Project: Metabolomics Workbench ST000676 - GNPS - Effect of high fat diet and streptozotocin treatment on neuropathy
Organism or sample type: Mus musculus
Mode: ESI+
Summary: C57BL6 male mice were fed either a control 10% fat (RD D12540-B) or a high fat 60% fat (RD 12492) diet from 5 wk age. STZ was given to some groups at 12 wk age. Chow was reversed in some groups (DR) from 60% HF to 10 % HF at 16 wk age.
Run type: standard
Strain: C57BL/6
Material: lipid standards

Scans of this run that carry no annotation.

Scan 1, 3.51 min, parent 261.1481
strong (>30%): 98.977 160.000 160.035 220.050
medium (5-30%): 99.977 140.005 159.033 201.061 203.125

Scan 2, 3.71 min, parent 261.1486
strong (>30%): 98.976 99.977 140.005 159.999
medium (5-30%): 141.005 158.994 159.035 160.033 200.022 200.054 201.028 201.062 201.144 242.968

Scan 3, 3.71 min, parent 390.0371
strong (>30%): 129.053 149.020 349.056 372.307
medium (5-30%): 71.087 88.115 130.063 147.059 355.233 355.264 373.306 373.330
weak (<5%): 55.057

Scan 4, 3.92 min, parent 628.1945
strong (>30%): 355.069 371.100 628.192
medium (5-30%): 223.063 266.998 281.050 297.082 341.017 429.089 445.118 593.156 611.164
weak (<5%): 207.032 241.074

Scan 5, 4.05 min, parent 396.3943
strong (>30%): 59.063 396.393
weak (<5%): 88.113 118.124 295.192

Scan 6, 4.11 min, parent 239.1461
strong (>30%): 59.050 105.033 163.074 221.165
medium (5-30%): 59.063 110.029 117.091 127.047 163.112 180.973 197.096 221.032 221.123 222.145

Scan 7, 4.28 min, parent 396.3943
strong (>30%): 59.063 396.392
medium (5-30%): 284.167 295.192 355.144 378.126 379.306
weak (<5%): 88.115 118.083 118.121 234.895 338.349 351.340 361.270

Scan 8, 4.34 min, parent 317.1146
strong (>30%): 256.967 317.111
medium (5-30%): 98.974 282.244
weak (<5%): 59.070 81.073 88.113 128.952

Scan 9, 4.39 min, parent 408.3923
strong (>30%): 149.023 391.285
medium (5-30%): 167.033 279.159
weak (<5%): 71.087 113.133 261.149 408.393

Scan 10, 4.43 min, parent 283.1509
strong (>30%): 102.967 114.963 140.076 152.034 153.034 171.019 181.987 209.081 227.086 283.152
medium (5-30%): 151.034 182.074 229.189 247.135

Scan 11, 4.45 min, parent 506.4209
strong (>30%): 88.113 506.419
medium (5-30%): 377.188 433.256 471.261 489.311
weak (<5%): 115.086 116.141 307.214 377.211 465.275 471.218 471.305 489.328

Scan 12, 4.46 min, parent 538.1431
strong (>30%): 207.033 223.064 281.049 521.110 538.141
medium (5-30%): 297.086 299.058 480.247 503.127 521.137
weak (<5%): 225.046 267.001 415.045 505.113

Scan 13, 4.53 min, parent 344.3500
strong (>30%): 327.079 344.349
medium (5-30%): 98.985 174.990 251.002 251.048 303.147 327.009 327.202
weak (<5%): 152.062 215.025 233.037 277.214 327.286

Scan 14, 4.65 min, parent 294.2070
strong (>30%): 161.097 203.105 221.120 277.177 294.205
medium (5-30%): 157.049 159.082 175.105 237.111 238.139 252.170 259.147 277.205 277.232

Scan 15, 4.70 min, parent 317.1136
strong (>30%): 317.115
medium (5-30%): 256.963 275.150
weak (<5%): 88.109 98.976 128.953 179.088 197.097 254.987 258.046 282.247 298.901 299.211 300.150

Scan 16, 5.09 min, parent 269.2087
strong (>30%): 166.951 251.200 252.168 269.206
medium (5-30%): 104.991 186.992 251.969 252.192
weak (<5%): 59.067

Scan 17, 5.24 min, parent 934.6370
strong (>30%): 934.638
medium (5-30%): 527.300 637.298 693.362 731.412 749.426 805.488
weak (<5%): 415.176 471.237 581.239 583.362 619.287 675.352 861.555

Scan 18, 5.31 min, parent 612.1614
strong (>30%): 281.051 297.081 355.069 612.162
medium (5-30%): 207.031 223.063 299.062 373.087 595.138
weak (<5%): 267.002 371.103 505.086

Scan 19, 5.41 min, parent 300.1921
strong (>30%): 283.173
medium (5-30%): 89.059 130.944 169.161 186.993 187.999 240.002 282.196 283.143 283.211 283.244 283.265 283.297
weak (<5%): 119.085

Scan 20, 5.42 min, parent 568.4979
strong (>30%): 88.112 439.208 550.461

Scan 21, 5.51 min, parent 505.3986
strong (>30%): 505.394
medium (5-30%): 59.062

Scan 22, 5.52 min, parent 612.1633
strong (>30%): 223.064 281.055 355.068 355.084 371.095 595.117 612.160
medium (5-30%): 207.029 266.995 297.085 299.070 341.021 355.052 595.143

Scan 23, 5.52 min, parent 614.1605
strong (>30%): 282.052 327.288 357.078 614.168
medium (5-30%): 203.177 283.066 297.090 299.087 328.303 355.065 597.138
weak (<5%): 299.070

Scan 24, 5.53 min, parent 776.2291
strong (>30%): 776.231
medium (5-30%): 281.052 341.016 355.069 371.101 429.087 445.120 503.108 741.196
weak (<5%): 223.065 266.999 297.081 389.116 519.138

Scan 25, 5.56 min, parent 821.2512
strong (>30%): 821.246
weak (<5%): 59.061 59.066 372.121 430.093 431.234 763.599

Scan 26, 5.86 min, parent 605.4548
strong (>30%): 605.456
weak (<5%): 59.061 442.339 545.311 545.344

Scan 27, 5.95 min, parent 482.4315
strong (>30%): 195.100 465.391 482.429
medium (5-30%): 59.062 149.098 283.176 441.296 465.444
weak (<5%): 88.114 89.058 213.106 213.130 441.333 446.444

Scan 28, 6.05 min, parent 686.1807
strong (>30%): 355.069 371.101 686.181
medium (5-30%): 223.064 266.998 281.051 297.082 391.281 429.087
weak (<5%): 149.024 207.031 279.159 373.078 669.157

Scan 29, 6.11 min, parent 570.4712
strong (>30%): 493.391 535.437 570.466
medium (5-30%): 223.100 241.106
weak (<5%): 119.084 133.101 137.095 167.103 195.097 195.108 442.997 514.228 553.447

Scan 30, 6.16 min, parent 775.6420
strong (>30%): 717.589
medium (5-30%): 184.073 775.638
